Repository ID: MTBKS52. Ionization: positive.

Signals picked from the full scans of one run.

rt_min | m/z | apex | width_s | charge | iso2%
16.98 | 838.827 | 2.2e1 | 6 | - | -
16.98 | 466.422 | 1.5e1 | 4 | - | -
16.99 | 615.537 | 4.5e1 | 5 | - | -
16.99 | 683.599 | 2.5e1 | 4 | - | -
17.00 | 718.696 | 3.7e1 | 4 | - | -
17.01 | 284.177 | 7.8e1 | 4 | - | -
17.01 | 702.849 | 3.7e1 | 4 | - | -
17.01 | 639.517 | 2.9e1 | 4 | - | -
17.01 | 392.299 | 6.5e1 | 4 | - | -
17.01 | 211.163 | 4.4e1 | 5 | - | -
17.01 | 639.625 | 3.8e1 | 4 | - | -
17.02 | 685.427 | 6.7e1 | 7 | - | -
17.02 | 254.244 | 6.3e1 | 3 | - | -
17.02 | 268.256 | 6.1e1 | 4 | - | -
17.02 | 175.141 | 3.8e1 | 3 | - | -
17.03 | 240.223 | 5.4e1 | 3 | - | -
17.03 | 282.270 | 4.7e1 | 3 | - | -
17.03 | 705.560 | 2.7e1 | 3 | - | -
17.03 | 379.361 | 1.7e1 | 2 | - | -
17.05 | 551.528 | 5.1e1 | 6 | - | -
17.05 | 531.431 | 4.1e1 | 3 | - | -
17.05 | 687.629 | 3.9e1 | 4 | - | -
17.05 | 107.964 | 1.8e1 | 12 | - | -
17.06 | 615.549 | 5.4e1 | 7 | - | -
17.06 | 716.680 | 4.0e1 | 9 | - | -
17.06 | 326.868 | 2.1e1 | 3 | - | -
17.06 | 747.720 | 1.8e1 | 4 | - | -
17.06 | 536.507 | 7.7e1 | 3 | - | -
17.06 | 512.504 | 6.2e1 | 5 | 1 | -
17.06 | 702.662 | 5.8e1 | 4 | - | -
17.06 | 670.609 | 5.1e1 | 5 | - | -
17.06 | 634.868 | 4.1e1 | 5 | - | -
17.06 | 598.605 | 4.0e1 | 5 | - | -
17.06 | 750.739 | 2.7e1 | 5 | - | -
17.06 | 741.837 | 2.6e1 | 4 | - | -
17.06 | 796.742 | 2.2e1 | 3 | - | -
17.06 | 447.898 | 2.2e1 | 5 | - | -
17.07 | 554.550 | 8.4e1 | 2 | - | -
17.07 | 642.580 | 7.3e1 | 7 | - | -
17.07 | 510.486 | 7.1e1 | 4 | - | -
17.07 | 600.530 | 5.5e1 | 4 | - | -
17.07 | 601.520 | 5.1e1 | 13 | - | -
17.07 | 539.533 | 5.1e1 | 4 | - | -
17.07 | 575.403 | 4.5e1 | 5 | - | -
17.07 | 773.762 | 3.0e1 | 6 | - | -
17.07 | 411.336 | 3.0e1 | 6 | - | -
17.07 | 504.448 | 2.6e1 | 5 | - | -
17.07 | 768.704 | 2.5e1 | 4 | - | -
17.07 | 503.413 | 1.8e1 | 3 | - | -
17.08 | 690.665 | 8.3e1 | 8 | - | -
17.08 | 631.572 | 7.9e1 | 11 | - | -
17.08 | 651.639 | 7.4e1 | 6 | - | -
17.08 | 614.533 | 7.4e1 | 4 | - | -
17.08 | 656.596 | 7.3e1 | 5 | - | -
17.08 | 628.554 | 7.1e1 | 7 | - | -
17.08 | 692.674 | 6.3e1 | 5 | - | -
17.08 | 706.682 | 6.2e1 | 9 | - | -
17.08 | 714.657 | 4.7e1 | 5 | - | -
17.08 | 401.929 | 2.8e1 | 5 | - | -
17.08 | 243.931 | 2.0e1 | 4 | - | -
17.08 | 449.355 | 1.7e1 | 4 | - | -
17.09 | 526.520 | 6.8e1 | 15 | 1 | -
17.09 | 670.599 | 6.7e1 | 13 | - | -
17.09 | 663.636 | 6.4e1 | 10 | - | -
17.09 | 694.683 | 6.4e1 | 5 | - | -
17.09 | 591.554 | 6.1e1 | 4 | - | -
17.09 | 537.506 | 4.1e1 | 4 | - | -
17.09 | 613.520 | 3.6e1 | 5 | - | -
17.09 | 974.796 | 2.2e1 | 5 | - | -
17.10 | 567.548 | 7.9e1 | 5 | - | -
17.10 | 702.667 | 7.2e1 | 8 | - | -
17.10 | 688.648 | 7.2e1 | 4 | - | -
17.10 | 700.647 | 5.0e1 | 8 | - | -
17.10 | 572.494 | 4.4e1 | 6 | - | -
17.10 | 740.684 | 3.4e1 | 5 | - | -
17.10 | 436.347 | 1.9e1 | 4 | - | -
17.10 | 527.414 | 1.7e1 | 4 | - | -
17.10 | 462.846 | 1.4e1 | 5 | - | -
17.11 | 633.593 | 8.3e1 | 9 | - | -
17.11 | 553.528 | 6.0e1 | 7 | - | -
17.11 | 677.646 | 5.5e1 | 3 | - | -
17.11 | 406.324 | 5.4e1 | 3 | - | -
17.11 | 718.693 | 5.2e1 | 5 | - | -
17.11 | 575.396 | 3.5e1 | 4 | - | -
17.12 | 665.654 | 6.2e1 | 11 | - | -
17.12 | 542.540 | 3.5e1 | 8 | - | -
17.12 | 733.701 | 2.3e1 | 5 | - | -
17.12 | 143.064 | 2.1e1 | 14 | - | -
17.12 | 666.656 | 8.0e1 | 11 | - | -
17.12 | 656.586 | 6.1e1 | 4 | - | -
17.12 | 586.512 | 5.3e1 | 6 | - | -
17.12 | 558.484 | 4.3e1 | 5 | - | -
17.12 | 710.658 | 4.1e1 | 6 | - | -
17.12 | 494.458 | 3.9e1 | 22 | - | -
17.12 | 732.716 | 3.8e1 | 9 | - | -
17.12 | 146.974 | 3.1e1 | 5 | - | -
17.12 | 507.456 | 3.0e1 | 11 | - | -
17.12 | 186.146 | 1.8e1 | 4 | - | -
17.13 | 635.600 | 7.9e1 | 4 | - | -
17.13 | 591.541 | 7.6e1 | 6 | - | -
17.13 | 498.483 | 5.2e1 | 7 | - | -
17.13 | 599.520 | 5.0e1 | 5 | - | -
17.13 | 730.701 | 3.6e1 | 10 | - | -
17.13 | 701.651 | 3.4e1 | 3 | - | -
17.13 | 760.719 | 3.1e1 | 5 | - | -
17.13 | 480.432 | 2.9e1 | 8 | - | -
17.13 | 355.276 | 2.2e1 | 4 | - | -
17.13 | 505.442 | 1.9e1 | 6 | - | -
17.13 | 515.876 | 1.8e1 | 5 | - | -
17.13 | 456.450 | 1.6e1 | 5 | - | -
17.14 | 643.570 | 6.2e1 | 6 | - | -
17.14 | 611.610 | 5.9e1 | 9 | - | -
17.14 | 157.078 | 5.0e1 | 11 | - | -
17.14 | 532.476 | 4.4e1 | 4 | - | -
17.14 | 443.321 | 4.2e1 | 8 | - | -
17.14 | 545.472 | 3.0e1 | 5 | - | -
17.14 | 427.299 | 2.5e1 | 4 | - | -
17.14 | 476.401 | 1.7e1 | 5 | - | -
17.15 | 614.549 | 7.1e1 | 6 | - | -
17.15 | 577.530 | 7.0e1 | 8 | - | -
17.15 | 679.657 | 5.9e1 | 5 | - | -
17.15 | 575.509 | 5.7e1 | 5 | - | -
17.15 | 598.512 | 4.7e1 | 4 | - | -
17.15 | 938.737 | 2.5e1 | 5 | - | -
17.15 | 719.836 | 2.2e1 | 4 | - | -
17.15 | 707.475 | 2.1e1 | 4 | - | -
17.16 | 441.291 | 8.2e1 | 6 | - | -
17.16 | 579.554 | 7.7e1 | 2 | - | -
17.16 | 556.554 | 6.3e1 | 9 | - | -
17.16 | 600.538 | 5.6e1 | 6 | - | -
17.16 | 570.569 | 5.1e1 | 8 | - | -
17.16 | 496.466 | 4.8e1 | 11 | - | -
17.16 | 525.500 | 4.4e1 | 4 | - | -
17.16 | 341.254 | 2.5e1 | 5 | - | -
17.17 | 362.919 | 8.2e1 | 11 | - | -
17.17 | 645.590 | 7.1e1 | 17 | - | -
17.17 | 547.475 | 4.5e1 | 5 | - | -
17.17 | 469.911 | 4.4e1 | 5 | - | -
17.17 | 528.544 | 2.5e1 | 3 | - | -
17.17 | 103.952 | 2.4e1 | 10 | - | -
17.17 | 772.749 | 2.2e1 | 5 | - | -
17.17 | 464.408 | 2.1e1 | 6 | - | -
17.17 | 452.416 | 2.0e1 | 6 | - | -
17.17 | 529.424 | 2.0e1 | 4 | - | -
17.17 | 583.859 | 1.9e1 | 4 | - | -
17.17 | 560.498 | 7.2e1 | 9 | - | -
17.17 | 146.979 | 4.2e1 | 15 | - | -
17.17 | 691.664 | 4.0e1 | 7 | - | -
17.17 | 542.553 | 3.0e1 | 5 | - | -
17.17 | 497.463 | 2.2e1 | 6 | - | -
17.17 | 486.493 | 2.1e1 | 5 | - | -
17.17 | 456.444 | 1.5e1 | 3 | - | -
17.18 | 688.651 | 8.1e1 | 6 | - | -
17.18 | 642.578 | 8.0e1 | 11 | - | -
17.18 | 522.485 | 6.6e1 | 11 | - | -
17.18 | 718.691 | 5.8e1 | 19 | - | -
17.18 | 655.584 | 4.9e1 | 13 | - | -
17.18 | 419.314 | 3.5e1 | 5 | - | -
17.18 | 544.463 | 3.2e1 | 6 | - | -
17.18 | 543.446 | 2.6e1 | 11 | - | -
17.18 | 530.829 | 2.3e1 | 5 | - | -
17.19 | 647.599 | 7.4e1 | 4 | - | -
17.19 | 617.556 | 7.2e1 | 11 | - | -
17.19 | 603.543 | 6.9e1 | 16 | - | -
17.19 | 677.652 | 6.1e1 | 5 | - | -
17.19 | 520.471 | 5.5e1 | 17 | - | -
17.19 | 561.503 | 5.1e1 | 6 | - | -
17.19 | 698.628 | 5.0e1 | 4 | 1 | -
17.19 | 573.489 | 4.7e1 | 7 | - | -
17.19 | 653.650 | 4.6e1 | 3 | - | -
17.19 | 745.699 | 3.4e1 | 13 | - | -
17.19 | 442.287 | 3.2e1 | 9 | - | -
17.20 | 692.682 | 6.9e1 | 8 | - | -
17.20 | 601.529 | 5.5e1 | 4 | - | -
17.20 | 587.517 | 5.1e1 | 4 | - | -
17.20 | 708.710 | 4.3e1 | 5 | - | -
17.20 | 584.484 | 3.9e1 | 4 | - | -
17.20 | 673.872 | 3.0e1 | 4 | - | -
17.20 | 519.460 | 2.9e1 | 5 | - | -
17.20 | 478.418 | 2.2e1 | 6 | - | -
17.20 | 1006.725 | 1.8e1 | 6 | - | -
17.21 | 524.501 | 8.0e1 | 21 | - | -
17.21 | 649.626 | 7.2e1 | 2 | - | -
17.21 | 567.545 | 7.0e1 | 4 | - | -
17.21 | 656.593 | 6.5e1 | 9 | - | -
17.21 | 657.579 | 5.9e1 | 9 | - | -
17.21 | 157.082 | 5.5e1 | 7 | - | -
17.21 | 770.829 | 5.2e1 | 5 | - | -
17.22 | 589.538 | 6.6e1 | 8 | - | -
17.22 | 637.629 | 6.6e1 | 4 | - | -
17.22 | 539.519 | 6.5e1 | 11 | - | -
17.22 | 661.620 | 6.3e1 | 13 | - | -
17.22 | 572.501 | 5.4e1 | 7 | - | -
17.22 | 537.502 | 5.2e1 | 7 | - | -
17.22 | 586.514 | 5.2e1 | 5 | - | -
17.22 | 521.468 | 4.2e1 | 20 | - | -
17.22 | 447.892 | 2.6e1 | 7 | - | -
17.22 | 454.426 | 2.1e1 | 10 | - | -
17.22 | 186.139 | 1.6e1 | 6 | - | -
17.23 | 522.492 | 7.5e1 | 9 | - | -
17.23 | 702.653 | 6.6e1 | 4 | - | -
17.23 | 706.696 | 6.4e1 | 8 | - | -
17.23 | 702.843 | 5.9e1 | 15 | - | -
17.23 | 704.683 | 5.8e1 | 7 | - | -
17.23 | 601.522 | 5.2e1 | 8 | - | -
17.23 | 732.700 | 4.8e1 | 4 | - | -
17.23 | 531.371 | 4.0e1 | 6 | - | -
17.23 | 938.762 | 3.2e1 | 4 | - | -
17.23 | 490.426 | 2.3e1 | 12 | - | -
17.23 | 534.486 | 7.1e1 | 19 | - | -
17.23 | 567.558 | 6.9e1 | 4 | - | -
17.23 | 656.585 | 6.3e1 | 6 | - | -
17.23 | 575.509 | 5.8e1 | 4 | - | -
17.23 | 599.516 | 4.9e1 | 4 | - | -
17.23 | 569.569 | 4.8e1 | 6 | - | -
17.23 | 487.356 | 4.7e1 | 19 | - | -
17.23 | 555.544 | 4.3e1 | 5 | - | -
17.23 | 542.544 | 4.0e1 | 6 | - | -
17.23 | 585.504 | 4.0e1 | 4 | - | -
17.23 | 559.482 | 3.7e1 | 11 | - | -
17.23 | 518.453 | 3.7e1 | 12 | - | -
17.23 | 537.895 | 3.2e1 | 10 | - | -
17.23 | 385.281 | 2.6e1 | 12 | - | -
17.23 | 741.678 | 2.1e1 | 5 | - | -
17.23 | 1074.721 | 1.8e1 | 3 | - | -
17.24 | 441.288 | 8.2e1 | 4 | - | -
17.24 | 623.606 | 7.6e1 | 3 | - | -
17.24 | 591.548 | 7.1e1 | 10 | - | -
17.24 | 508.473 | 5.5e1 | 14 | - | -
17.24 | 754.684 | 2.5e1 | 8 | - | -
17.25 | 565.533 | 7.4e1 | 34 | - | -
17.25 | 643.570 | 5.8e1 | 15 | - | -
17.25 | 605.892 | 3.4e1 | 19 | - | -
17.25 | 513.501 | 2.9e1 | 4 | - | -
17.25 | 464.416 | 2.5e1 | 4 | - | -
17.25 | 313.226 | 2.1e1 | 10 | - | -
17.26 | 566.869 | 6.7e1 | 5 | - | -
17.26 | 673.620 | 5.9e1 | 8 | - | -
17.26 | 753.412 | 5.7e1 | 5 | 1 | -
17.26 | 667.674 | 3.6e1 | 9 | - | -
17.26 | 717.697 | 3.4e1 | 4 | - | -
17.26 | 480.436 | 3.0e1 | 5 | - | -
17.26 | 719.707 | 2.9e1 | 4 | - | -
17.26 | 500.499 | 2.9e1 | 11 | - | -
17.26 | 1006.712 | 2.2e1 | 6 | - | -
17.26 | 466.425 | 2.1e1 | 8 | - | -
17.26 | 800.783 | 1.5e1 | 5 | - | -
17.27 | 567.548 | 6.7e1 | 3 | - | -
17.27 | 558.483 | 4.4e1 | 14 | - | -
17.27 | 726.668 | 3.8e1 | 13 | - | -
17.27 | 401.930 | 3.6e1 | 8 | - | -
17.27 | 741.856 | 2.3e1 | 4 | - | -
17.27 | 468.452 | 2.1e1 | 8 | - | -
17.28 | 714.657 | 4.7e1 | 5 | - | -
17.28 | 1083.735 | 4.6e1 | 7 | - | -
17.28 | 731.489 | 3.8e1 | 3 | - | -
17.28 | 545.458 | 3.1e1 | 5 | - | -
17.28 | 326.880 | 2.1e1 | 4 | - | -
17.28 | 609.602 | 7.2e1 | 5 | - | -
17.28 | 551.515 | 6.5e1 | 10 | - | -
17.28 | 701.398 | 5.7e1 | 7 | - | -
17.28 | 714.668 | 5.4e1 | 11 | - | -
17.28 | 670.612 | 5.4e1 | 4 | - | -
17.28 | 777.513 | 4.2e1 | 5 | - | -
17.28 | 731.676 | 2.7e1 | 6 | - | -
17.29 | 734.745 | 6.4e1 | 3 | - | -
17.29 | 687.638 | 5.5e1 | 7 | - | -
17.29 | 535.483 | 5.2e1 | 20 | - | -
17.29 | 537.509 | 5.1e1 | 3 | - | -
17.29 | 675.639 | 5.1e1 | 4 | - | -
17.29 | 613.529 | 4.2e1 | 8 | - | -
17.29 | 705.691 | 3.2e1 | 6 | - | -
17.29 | 796.757 | 1.7e1 | 6 | - | -
17.30 | 666.657 | 8.1e1 | 3 | - | -
17.30 | 441.294 | 6.3e1 | 3 | 1 | -
17.30 | 413.265 | 6.1e1 | 12 | - | -
17.30 | 539.514 | 5.3e1 | 4 | - | -
17.30 | 146.975 | 3.5e1 | 13 | - | -
17.30 | 511.494 | 3.4e1 | 3 | - | -
17.31 | 554.553 | 8.5e1 | 4 | - | -
17.31 | 633.583 | 7.4e1 | 7 | - | -
17.31 | 512.496 | 5.6e1 | 16 | - | -
17.31 | 700.659 | 5.4e1 | 7 | - | -
17.31 | 443.323 | 5.0e1 | 5 | - | -
17.31 | 682.615 | 4.7e1 | 6 | - | -
17.31 | 838.814 | 4.4e1 | 10 | - | -
17.31 | 732.712 | 4.3e1 | 5 | - | -
17.31 | 469.911 | 4.2e1 | 5 | - | -
17.31 | 653.659 | 3.6e1 | 5 | - | -
17.31 | 755.708 | 2.3e1 | 6 | - | -
17.31 | 1085.791 | 1.6e1 | 5 | - | -
17.32 | 422.327 | 8.1e1 | 6 | - | -
17.32 | 629.552 | 5.7e1 | 13 | - | -
17.32 | 406.320 | 5.2e1 | 10 | - | -
17.32 | 575.518 | 4.5e1 | 4 | - | -
17.32 | 509.477 | 3.9e1 | 6 | - | -
17.32 | 748.742 | 2.4e1 | 4 | - | -
17.32 | 107.966 | 2.0e1 | 5 | - | -
17.32 | 457.318 | 1.7e1 | 3 | - | -
17.33 | 690.666 | 8.4e1 | 9 | - | -
17.33 | 510.491 | 6.8e1 | 13 | - | -
17.33 | 704.673 | 6.2e1 | 9 | - | -
17.33 | 680.682 | 5.6e1 | 7 | - | -
17.33 | 546.484 | 5.4e1 | 6 | - | -
17.33 | 549.503 | 4.9e1 | 7 | - | -
17.33 | 504.436 | 3.0e1 | 12 | - | -
17.34 | 581.561 | 8.0e1 | 16 | - | -
17.34 | 579.540 | 7.5e1 | 7 | - | -
17.34 | 634.864 | 6.7e1 | 12 | - | -
17.34 | 598.586 | 5.6e1 | 3 | - | -
17.34 | 399.310 | 5.5e1 | 6 | - | -
17.34 | 668.598 | 4.6e1 | 6 | - | -
17.34 | 492.444 | 3.3e1 | 8 | - | -
17.34 | 355.272 | 2.7e1 | 4 | - | -
17.34 | 735.787 | 1.5e1 | 4 | - | -
17.34 | 680.663 | 7.0e1 | 8 | - | -
17.34 | 633.594 | 6.9e1 | 4 | - | -
17.34 | 539.522 | 4.5e1 | 3 | - | -
17.34 | 494.455 | 4.2e1 | 6 | - | -
17.34 | 542.555 | 4.0e1 | 6 | - | -
17.34 | 469.917 | 3.9e1 | 6 | - | -
17.34 | 730.698 | 3.9e1 | 5 | - | -
17.34 | 313.226 | 2.1e1 | 10 | - | -
17.34 | 505.419 | 2.1e1 | 7 | - | -
17.34 | 485.348 | 2.1e1 | 5 | - | -
17.35 | 692.688 | 7.4e1 | 6 | - | -
17.35 | 144.982 | 7.1e1 | 5 | - | -
17.35 | 688.647 | 7.1e1 | 6 | - | -
17.35 | 567.543 | 6.8e1 | 5 | - | -
17.35 | 684.622 | 6.7e1 | 5 | - | -
17.35 | 498.479 | 4.9e1 | 7 | - | -
17.35 | 584.593 | 4.8e1 | 2 | - | -
17.35 | 573.492 | 4.8e1 | 5 | - | -
17.35 | 506.459 | 3.6e1 | 8 | - | -
17.35 | 480.447 | 3.4e1 | 5 | - | -
17.35 | 495.455 | 2.9e1 | 5 | - | -
17.36 | 637.632 | 6.1e1 | 5 | - | -
17.36 | 634.854 | 5.0e1 | 7 | - | -
17.36 | 555.544 | 4.6e1 | 3 | - | -
17.36 | 575.395 | 3.0e1 | 14 | - | -
17.36 | 639.518 | 2.8e1 | 7 | - | -
17.36 | 469.371 | 2.0e1 | 4 | - | -
17.37 | 526.516 | 7.1e1 | 5 | - | -
17.37 | 553.533 | 6.5e1 | 19 | - | -
17.37 | 702.852 | 5.8e1 | 19 | - | -
17.37 | 523.478 | 4.6e1 | 5 | - | -
17.37 | 500.506 | 2.3e1 | 7 | - | -
17.37 | 476.411 | 1.9e1 | 4 | - | -
17.37 | 107.962 | 1.6e1 | 5 | - | -
17.38 | 579.551 | 7.2e1 | 3 | - | -
17.38 | 702.659 | 6.5e1 | 5 | - | -
17.38 | 617.565 | 6.2e1 | 3 | - | -
17.38 | 569.571 | 4.7e1 | 9 | - | -
17.38 | 717.683 | 3.3e1 | 4 | - | -
17.38 | 507.453 | 2.9e1 | 5 | - | -
17.38 | 462.844 | 2.4e1 | 8 | - | -
17.38 | 490.420 | 2.2e1 | 3 | - | -
17.39 | 611.608 | 6.1e1 | 18 | - | -
17.39 | 498.882 | 5.8e1 | 8 | - | -
17.39 | 551.510 | 4.9e1 | 4 | - | -
17.39 | 698.638 | 4.5e1 | 4 | - | -
17.39 | 698.205 | 3.6e1 | 5 | - | -
17.39 | 545.454 | 3.6e1 | 8 | - | -
17.39 | 530.838 | 3.1e1 | 7 | - | -
17.39 | 1042.756 | 2.8e1 | 3 | - | -
17.39 | 645.584 | 7.0e1 | 6 | - | -
17.39 | 642.567 | 6.6e1 | 6 | - | -
17.39 | 712.651 | 3.8e1 | 10 | - | -
17.39 | 906.798 | 3.4e1 | 12 | - | -
17.39 | 486.503 | 1.8e1 | 4 | - | -
17.40 | 688.656 | 8.0e1 | 5 | - | -
17.40 | 522.485 | 6.9e1 | 6 | - | -
17.40 | 702.831 | 6.7e1 | 5 | - | -
17.40 | 551.519 | 6.1e1 | 5 | - | -
17.40 | 654.606 | 5.6e1 | 3 | - | -
17.40 | 770.813 | 5.5e1 | 5 | - | -
17.40 | 720.719 | 4.7e1 | 5 | - | -
17.40 | 802.751 | 3.7e1 | 4 | - | -
17.40 | 695.682 | 3.6e1 | 4 | - | -
17.40 | 504.442 | 2.7e1 | 4 | - | -
17.40 | 653.533 | 2.4e1 | 4 | - | -
17.40 | 771.830 | 1.5e1 | 4 | - | -
17.40 | 1006.712 | 1.4e1 | 5 | - | -
17.41 | 605.566 | 8.1e1 | 5 | - | -
17.41 | 628.561 | 7.5e1 | 24 | - | -
17.41 | 352.345 | 5.9e1 | 4 | - | -
17.41 | 584.599 | 5.6e1 | 5 | - | -
17.41 | 605.890 | 2.8e1 | 4 | - | -
17.42 | 633.585 | 7.1e1 | 3 | - | -
17.42 | 668.618 | 6.7e1 | 8 | - | -
17.42 | 600.534 | 6.4e1 | 20 | - | -
17.42 | 673.613 | 6.3e1 | 8 | - | -
17.42 | 587.511 | 4.5e1 | 7 | - | -
17.42 | 530.455 | 2.8e1 | 3 | - | -
17.42 | 243.939 | 2.1e1 | 9 | - | -
17.42 | 686.175 | 2.0e1 | 6 | - | -
17.42 | 772.707 | 1.9e1 | 4 | - | -
17.43 | 560.502 | 7.9e1 | 13 | - | -
17.43 | 651.629 | 6.9e1 | 12 | - | -
17.43 | 591.550 | 6.9e1 | 3 | - | -
